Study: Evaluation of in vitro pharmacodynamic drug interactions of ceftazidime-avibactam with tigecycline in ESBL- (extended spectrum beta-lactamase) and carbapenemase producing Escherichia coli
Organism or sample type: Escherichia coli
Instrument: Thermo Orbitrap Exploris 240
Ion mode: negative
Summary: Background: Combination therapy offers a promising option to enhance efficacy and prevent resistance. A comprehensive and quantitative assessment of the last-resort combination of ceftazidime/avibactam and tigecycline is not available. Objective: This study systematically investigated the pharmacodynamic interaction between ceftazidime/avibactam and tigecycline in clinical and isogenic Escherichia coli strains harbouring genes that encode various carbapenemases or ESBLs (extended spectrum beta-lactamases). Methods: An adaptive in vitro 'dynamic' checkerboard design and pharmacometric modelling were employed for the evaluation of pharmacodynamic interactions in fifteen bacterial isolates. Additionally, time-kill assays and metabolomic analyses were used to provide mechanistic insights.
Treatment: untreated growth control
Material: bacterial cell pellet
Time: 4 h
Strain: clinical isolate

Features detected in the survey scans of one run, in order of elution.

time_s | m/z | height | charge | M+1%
254 | 131.0365 | 1.3e5 | - | -
254 | 148.0518 | 1.2e5 | - | -
254 | 177.0785 | 1.1e5 | - | -
254 | 65.9986 | 1.1e5 | - | -
254 | 123.0566 | 9.9e4 | - | -
254 | 121.0521 | 9.5e4 | - | -
254 | 150.0675 | 9.1e4 | - | -
254 | 134.0362 | 9.1e4 | - | -
254 | 136.0518 | 9.1e4 | - | -
254 | 122.0361 | 8.2e4 | - | -
254 | 105.0460 | 7.9e4 | - | -
254 | 144.0569 | 7.3e4 | - | -
255 | 61.0182 | 2.1e6 | - | -
257 | 172.0616 | 7.7e4 | - | -
260 | 145.0522 | 8.8e4 | - | -
261 | 136.8633 | 1.1e5 | - | -
262 | 196.9946 | 7.5e4 | - | -
263 | 267.0737 | 1.4e6 | 1 | 9
264 | 141.0171 | 1.3e6 | - | -
264 | 156.9911 | 3.1e5 | - | -
264 | 136.8634 | 1.2e5 | - | -
264 | 179.0384 | 1.1e5 | - | -
267 | 132.8680 | 4.4e5 | - | -
267 | 169.0888 | 1.6e5 | - | -
267 | 261.1246 | 1.4e5 | - | -
267 | 208.9348 | 1.3e5 | - | -
268 | 61.0182 | 2.1e6 | - | -
268 | 156.9911 | 3.5e5 | - | -
270 | 141.0171 | 1.3e6 | - | -
270 | 73.0296 | 4.4e5 | - | -
271 | 61.0182 | 2.1e6 | - | -
272 | 179.0383 | 1.0e5 | - | -
273 | 146.9661 | 1.0e6 | - | -
273 | 241.1196 | 1.2e5 | - | -
274 | 136.8634 | 1.2e5 | - | -
274 | 179.0383 | 1.0e5 | - | -
275 | 132.8680 | 5.0e5 | - | -
275 | 170.0946 | 8.0e4 | - | -
276 | 130.0875 | 3.9e5 | - | -
276 | 259.0760 | 7.4e4 | - | -
278 | 179.0384 | 1.1e5 | - | -
279 | 136.8634 | 1.2e5 | - | -
279 | 137.1047 | 1.8e6 | - | -
279 | 65.0146 | 4.3e5 | - | -
279 | 219.1078 | 1.7e5 | - | -
279 | 107.0365 | 8.3e4 | - | -
279 | 145.0522 | 7.3e4 | - | -
281 | 136.8634 | 1.5e5 | - | -
281 | 180.9238 | 1.8e5 | - | -
283 | 235.0818 | 7.7e4 | - | -
283 | 61.0182 | 2.1e6 | - | -
284 | 170.8335 | 5.2e5 | - | -
284 | 130.0876 | 4.4e5 | - | -
284 | 169.0888 | 2.0e5 | - | -
285 | 141.0171 | 1.5e6 | - | -
285 | 132.8681 | 6.1e5 | - | -
285 | 65.0146 | 3.5e5 | - | -
286 | 137.1047 | 2.0e6 | - | -
286 | 106.0412 | 4.8e5 | - | -
286 | 179.0384 | 9.7e4 | - | -
287 | 73.0296 | 8.3e5 | - | -
288 | 115.0403 | 1.8e5 | - | -
289 | 146.9662 | 1.7e6 | - | -
289 | 137.1047 | 2.1e6 | - | -
291 | 61.0182 | 2.1e6 | - | -
291 | 171.0954 | 6.5e5 | - | -
292 | 170.0869 | 2.2e5 | - | -
293 | 73.0296 | 8.3e5 | - | -
293 | 150.0423 | 1.0e5 | - | -
294 | 169.0887 | 1.4e6 | - | -
294 | 153.0655 | 1.1e6 | - | -
294 | 136.8634 | 1.6e5 | - | -
295 | 170.0947 | 8.7e5 | - | -
295 | 222.0444 | 4.9e5 | 1 | 9
296 | 170.8334 | 3.8e5 | - | -
296 | 170.0870 | 3.4e5 | - | -
296 | 170.0980 | 2.4e5 | - | -
296 | 170.0615 | 1.9e5 | - | -
296 | 461.1505 | 1.0e5 | - | -
296 | 312.1038 | 8.6e4 | - | -
296 | 228.0507 | 1.6e5 | - | -
296 | 235.9538 | 1.4e5 | - | -
297 | 153.0655 | 1.3e6 | - | -
297 | 379.1476 | 4.1e5 | 1 | 6
297 | 268.0691 | 3.4e5 | - | -
297 | 344.0576 | 2.0e5 | 1 | 9
297 | 171.0892 | 1.6e5 | - | -
297 | 278.0006 | 9.8e4 | - | -
298 | 254.0706 | 2.5e5 | 1 | 10
298 | 445.1765 | 1.2e5 | - | -
298 | 271.0436 | 1.1e5 | - | -
298 | 357.1756 | 8.9e4 | - | -
298 | 171.1029 | 8.8e4 | - | -
298 | 169.0887 | 1.7e6 | - | -
298 | 73.0296 | 8.6e5 | - | -
298 | 252.0951 | 7.1e5 | - | -
298 | 376.1536 | 2.3e5 | - | -
298 | 355.1881 | 1.1e5 | 1 | 29
298 | 133.9919 | 9.9e4 | - | -
298 | 556.2540 | 7.7e4 | - | -
298 | 321.1015 | 7.3e4 | - | -
299 | 153.0655 | 1.3e6 | 1 | 4
299 | 363.1736 | 6.4e5 | - | -
299 | 346.0273 | 1.4e5 | 1 | 16
299 | 346.0544 | 1.3e5 | - | -
299 | 179.0384 | 1.3e5 | - | -
299 | 308.1269 | 9.4e4 | - | -
299 | 269.1397 | 7.6e4 | - | -
299 | 255.0696 | 4.9e5 | - | -
299 | 227.1040 | 3.1e5 | 1 | 12
299 | 328.0814 | 1.1e5 | - | -
299 | 572.2282 | 1.1e5 | - | -
299 | 357.1534 | 1.0e5 | - | -
300 | 303.9590 | 2.8e5 | - | -
300 | 170.0624 | 1.9e5 | - | -
300 | 170.1229 | 1.6e5 | - | -
300 | 290.0996 | 1.1e5 | - | -
300 | 439.1592 | 7.2e4 | - | -
301 | 106.0412 | 4.5e5 | - | -
301 | 170.0883 | 3.6e5 | - | -
301 | 305.9559 | 3.3e5 | - | -
301 | 307.9536 | 1.7e5 | - | -
301 | 388.0745 | 8.1e4 | - | -
301 | 136.8634 | 1.5e5 | - | -
303 | 73.0296 | 8.5e5 | - | -
304 | 170.1212 | 7.8e4 | - | -
304 | 141.0171 | 1.6e6 | - | -
304 | 156.9911 | 3.9e5 | - | -
304 | 346.1601 | 9.3e4 | - | -
306 | 106.0412 | 5.6e5 | - | -
306 | 170.8334 | 5.5e5 | - | -
306 | 170.0980 | 1.0e5 | - | -
306 | 330.1859 | 1.7e5 | - | -
307 | 141.0171 | 1.5e6 | - | -
307 | 243.0625 | 1.9e5 | - | -
307 | 268.2365 | 1.3e5 | - | -
309 | 73.0296 | 7.6e5 | - | -
309 | 60.0172 | 7.7e4 | - | -
310 | 267.2332 | 7.0e5 | - | -
310 | 106.0412 | 3.0e5 | - | -
311 | 61.0182 | 2.2e6 | - | -
311 | 136.1013 | 8.4e5 | - | -
311 | 137.1013 | 1.5e5 | - | -
311 | 225.7960 | 9.2e4 | - | -
312 | 73.0296 | 7.4e5 | - | -
312 | 223.7986 | 1.4e5 | - | -
312 | 170.8334 | 1.1e6 | - | -
312 | 306.1553 | 8.2e4 | - | -
312 | 176.8263 | 7.8e4 | - | -
312 | 379.2021 | 7.4e4 | - | -
313 | 132.8681 | 5.2e5 | - | -
313 | 295.0939 | 1.4e5 | - | -
314 | 136.1013 | 8.4e5 | - | -
314 | 212.0906 | 2.0e5 | - | -
314 | 290.1813 | 1.8e5 | - | -
314 | 316.0789 | 1.2e5 | - | -
314 | 219.1078 | 9.1e5 | - | -
314 | 297.1984 | 3.5e5 | - | -
314 | 235.0817 | 3.3e5 | - | -
314 | 343.1661 | 2.2e5 | - | -
314 | 313.9313 | 1.0e5 | - | -
314 | 311.0700 | 8.5e4 | - | -
314 | 228.0646 | 7.6e4 | - | -
315 | 313.1725 | 1.8e5 | - | -
315 | 233.0926 | 8.4e4 | - | -
315 | 357.2075 | 7.9e4 | - | -
316 | 106.0412 | 2.3e5 | - | -
316 | 279.1163 | 1.5e5 | 1 | 18
316 | 221.8007 | 1.4e5 | - | -
316 | 179.0383 | 1.2e5 | - | -
316 | 195.0633 | 7.3e4 | - | -
316 | 164.0580 | 2.1e5 | 1 | 6
316 | 218.1038 | 7.8e4 | - | -
319 | 61.0182 | 2.2e6 | - | -
319 | 73.0296 | 6.6e5 | - | -
319 | 106.0412 | 1.8e5 | - | -
320 | 61.0181 | 2.1e6 | - | -
320 | 170.8334 | 1.5e6 | - | -
321 | 209.9493 | 1.1e5 | - | -
322 | 132.8680 | 5.3e5 | - | -
323 | 61.0182 | 2.1e6 | - | -
324 | 73.0296 | 6.3e5 | - | -
324 | 141.0171 | 1.7e6 | - | -
324 | 134.8652 | 2.9e5 | - | -
324 | 176.8264 | 9.8e4 | - | -
325 | 61.0182 | 2.0e6 | - | -
326 | 89.0245 | 2.9e5 | 1 | 4
326 | 73.0296 | 6.2e5 | - | -
326 | 199.8493 | 3.0e5 | 1 | 18
326 | 254.2209 | 1.0e5 | - | -
326 | 173.8315 | 7.8e4 | - | -
327 | 197.8524 | 1.2e6 | - | -
327 | 174.8292 | 3.1e5 | - | -
328 | 61.0182 | 2.1e6 | - | -
328 | 195.8554 | 1.1e6 | - | -
328 | 132.8680 | 4.9e5 | - | -
328 | 136.8634 | 1.4e5 | - | -
329 | 180.9238 | 1.6e5 | - | -
329 | 242.0785 | 1.0e5 | - | -
329 | 222.8744 | 8.9e4 | - | -
329 | 179.0383 | 8.2e4 | 1 | 14
330 | 156.9911 | 4.7e5 | - | -
330 | 136.8634 | 1.4e5 | - | -
331 | 199.8514 | 1.9e5 | - | -
331 | 224.8714 | 7.4e4 | - | -
332 | 170.8335 | 1.3e6 | - | -
332 | 162.9401 | 9.4e4 | - | -
333 | 168.8365 | 1.1e6 | - | -
333 | 172.8304 | 7.8e5 | - | -
333 | 227.1404 | 1.8e5 | - | -
333 | 176.8264 | 1.1e5 | - | -
333 | 198.8534 | 7.9e4 | - | -
335 | 281.2488 | 7.0e5 | 1 | 22
338 | 179.0383 | 1.2e5 | - | -
339 | 172.8322 | 2.1e5 | - | -
339 | 174.8274 | 1.3e5 | - | -
339 | 274.9662 | 8.5e4 | - | -
339 | 238.0563 | 7.6e4 | 1 | 17
340 | 343.1661 | 1.3e5 | - | -
340 | 171.8345 | 8.8e4 | - | -
340 | 357.2075 | 8.3e4 | - | -
341 | 61.0182 | 2.1e6 | - | -
341 | 313.1725 | 1.4e5 | - | -
341 | 61.0183 | 2.1e6 | - | -
341 | 170.0923 | 8.2e5 | - | -
341 | 136.1014 | 7.7e5 | - | -
341 | 297.1985 | 2.2e5 | - | -
341 | 279.1164 | 2.1e5 | - | -
341 | 295.0939 | 1.8e5 | - | -
341 | 270.9716 | 1.4e5 | - | -
342 | 219.1078 | 7.8e5 | 1 | 2
342 | 73.0296 | 5.5e5 | - | -
342 | 272.9686 | 1.7e5 | - | -
342 | 136.1077 | 1.3e5 | - | -
343 | 170.8335 | 1.6e6 | - | -
343 | 235.0817 | 3.4e5 | - | -
343 | 222.0823 | 2.6e5 | - | -
344 | 61.0182 | 2.1e6 | - | -
344 | 137.1069 | 2.6e5 | - | -
344 | 137.1088 | 1.0e5 | - | -
347 | 156.9911 | 5.2e5 | - | -
347 | 137.1066 | 1.7e5 | - | -
347 | 60.0193 | 9.9e4 | - | -
348 | 141.0171 | 1.7e6 | - | -
349 | 73.0296 | 5.5e5 | - | -
349 | 61.0182 | 2.1e6 | - | -
350 | 182.9218 | 9.7e4 | - | -
351 | 83.0252 | 3.1e5 | - | -
351 | 180.9238 | 2.1e5 | - | -
352 | 156.9911 | 5.5e5 | - | -
353 | 132.8681 | 6.7e5 | - | -
353 | 89.0245 | 5.5e5 | - | -
353 | 295.2644 | 1.2e5 | - | -
353 | 61.0182 | 2.1e6 | - | -
353 | 141.0171 | 1.8e6 | - | -
354 | 61.0182 | 2.1e6 | - | -
354 | 136.8634 | 1.7e5 | - | -
354 | 147.0665 | 1.2e5 | - | -
355 | 235.9739 | 3.1e5 | - | -
358 | 89.0245 | 7.3e5 | - | -
358 | 61.0182 | 2.1e6 | - | -
358 | 227.1041 | 7.4e4 | 1 | 14
359 | 179.0384 | 1.0e5 | - | -
359 | 60.0182 | 9.0e4 | - | -
359 | 73.0296 | 4.8e5 | - | -
360 | 132.8681 | 6.6e5 | - | -
360 | 156.9911 | 5.5e5 | - | -
360 | 162.0775 | 8.8e4 | - | -
361 | 61.0182 | 2.0e6 | - | -
361 | 89.0245 | 7.2e5 | 1 | 3
361 | 102.0562 | 2.4e5 | - | -
361 | 202.0265 | 1.6e5 | - | -
361 | 125.9005 | 7.3e4 | - | -
363 | 201.0257 | 1.3e6 | 1 | 7
363 | 132.8681 | 6.7e5 | - | -
363 | 134.8651 | 3.5e5 | - | -
363 | 134.8663 | 2.0e5 | - | -
363 | 136.8634 | 1.7e5 | - | -
363 | 360.1195 | 8.9e4 | - | -
363 | 217.0033 | 1.2e6 | - | -
363 | 187.1091 | 9.0e4 | - | -
364 | 83.0252 | 4.0e5 | - | -
364 | 106.0412 | 2.2e5 | - | -
364 | 60.0180 | 1.1e5 | - | -
365 | 156.9911 | 5.6e5 | - | -
365 | 170.8335 | 5.8e5 | - | -
366 | 61.0182 | 2.0e6 | - | -
366 | 170.0921 | 5.1e5 | - | -
366 | 78.9190 | 2.5e5 | - | -
367 | 176.8263 | 1.5e5 | - | -
368 | 80.9169 | 3.7e5 | - | -
368 | 203.0233 | 1.7e5 | - | -
368 | 218.0066 | 7.9e4 | 1 | 23
369 | 258.7331 | 1.4e6 | - | -
369 | 241.8025 | 7.2e5 | 1 | 7
369 | 239.8050 | 5.5e5 | - | -
369 | 256.7355 | 5.1e5 | - | -
369 | 224.7631 | 4.7e5 | - | -
369 | 80.9169 | 4.6e5 | - | -
369 | 78.9190 | 4.4e5 | - | -
369 | 304.6806 | 2.5e5 | - | -
369 | 242.9667 | 2.2e5 | - | -
369 | 245.7984 | 2.0e5 | - | -
369 | 306.6784 | 1.9e5 | - | -
369 | 302.6829 | 1.7e5 | - | -
369 | 285.7523 | 1.7e5 | - | -
369 | 169.8498 | 1.6e5 | - | -
369 | 163.8967 | 1.2e5 | - | -
369 | 226.7612 | 1.2e5 | - | -
369 | 167.8518 | 1.0e5 | - | -
369 | 308.6763 | 8.2e4 | - | -
369 | 283.7544 | 8.1e4 | - | -
370 | 260.7307 | 1.6e6 | 1 | 6
370 | 222.7651 | 6.3e5 | - | -
370 | 264.7265 | 2.8e5 | - | -
370 | 220.7671 | 2.4e5 | - | -
370 | 287.7499 | 1.5e5 | - | -
370 | 244.9655 | 1.4e5 | - | -
370 | 377.8219 | 8.8e4 | - | -
370 | 289.7479 | 8.1e4 | - | -
371 | 212.7860 | 1.8e6 | - | -
371 | 218.7785 | 1.0e6 | 1 | 10
371 | 236.9715 | 1.2e5 | - | -
371 | 379.8196 | 8.6e4 | - | -
371 | 178.8156 | 8.7e5 | - | -
371 | 176.8176 | 6.5e5 | - | -
371 | 73.0296 | 4.8e5 | - | -
371 | 148.0440 | 4.3e5 | - | -
371 | 333.8719 | 3.9e5 | 1 | 7
371 | 232.1193 | 2.8e5 | 1 | 9
371 | 234.9760 | 2.7e5 | - | -
371 | 331.8744 | 2.3e5 | - | -
371 | 295.1149 | 1.6e5 | 1 | 14
371 | 337.8675 | 1.5e5 | - | -
371 | 165.8947 | 1.1e5 | - | -
371 | 182.8108 | 7.3e4 | - | -
372 | 180.8131 | 2.8e5 | - | -
373 | 176.8264 | 2.4e5 | - | -
373 | 282.0846 | 9.7e4 | - | -
375 | 195.8555 | 8.7e5 | - | -
375 | 240.9699 | 3.7e5 | - | -
375 | 356.1722 | 1.8e5 | - | -
375 | 312.0470 | 1.4e5 | - | -
375 | 154.0544 | 8.7e4 | - | -
375 | 283.9078 | 8.5e4 | - | -
375 | 316.9406 | 8.3e4 | - | -
375 | 289.9217 | 1.2e6 | 1 | 7
375 | 287.9247 | 1.1e6 | - | -
375 | 239.0354 | 4.5e5 | - | -
375 | 252.0348 | 2.6e5 | - | -
375 | 293.9175 | 2.4e5 | - | -
375 | 136.8634 | 1.7e5 | - | -
375 | 105.0510 | 1.1e5 | - | -
375 | 314.9437 | 7.4e4 | - | -
376 | 153.0608 | 1.9e5 | - | -
376 | 296.0694 | 1.5e5 | 1 | 16
376 | 162.9402 | 9.2e4 | - | -
376 | 155.0572 | 8.4e4 | - | -
376 | 132.8681 | 6.5e5 | - | -
376 | 331.1048 | 3.1e5 | - | -
376 | 212.0165 | 1.9e5 | - | -
376 | 255.0094 | 1.1e5 | - | -
376 | 235.9538 | 8.7e4 | - | -
376 | 227.9904 | 8.2e4 | - | -
376 | 328.0234 | 8.1e4 | - | -
377 | 61.0182 | 2.1e6 | - | -
377 | 148.0440 | 6.8e5 | 1 | 5
377 | 172.8323 | 3.7e5 | - | -
377 | 134.8651 | 3.6e5 | - | -
377 | 347.0790 | 1.8e5 | - | -
377 | 346.0272 | 7.6e4 | - | -
377 | 281.9108 | 7.3e4 | - | -
378 | 236.0609 | 6.3e5 | - | -
378 | 153.0545 | 4.2e5 | - | -
378 | 134.8663 | 2.0e5 | - | -
378 | 179.0384 | 1.1e5 | - | -
378 | 303.0812 | 7.2e4 | - | -
378 | 281.0993 | 2.2e6 | 1 | 9
378 | 132.8680 | 7.4e5 | - | -
378 | 136.8634 | 1.7e5 | - | -
379 | 254.0803 | 2.0e5 | 1 | 15
379 | 437.2147 | 1.6e5 | 1 | 23
379 | 88.0405 | 1.2e5 | - | -
379 | 353.9680 | 2.8e5 | 1 | 13
379 | 351.9709 | 2.4e5 | - | -
380 | 176.8263 | 3.1e5 | - | -
381 | 201.8485 | 2.1e5 | - | -
381 | 132.8681 | 6.4e5 | - | -
383 | 141.0171 | 1.9e6 | - | -
383 | 61.0181 | 2.0e6 | - | -
384 | 89.0245 | 7.3e5 | - | -
385 | 61.0182 | 2.1e6 | - | -
385 | 137.1047 | 8.2e5 | - | -
386 | 61.0182 | 2.1e6 | - | -
386 | 156.9911 | 5.2e5 | - | -
386 | 200.8505 | 7.3e4 | - | -
386 | 197.8524 | 1.9e6 | 1 | 6
386 | 195.8555 | 1.5e6 | - | -
388 | 61.0183 | 2.1e6 | - | -
388 | 174.8292 | 1.2e6 | - | -
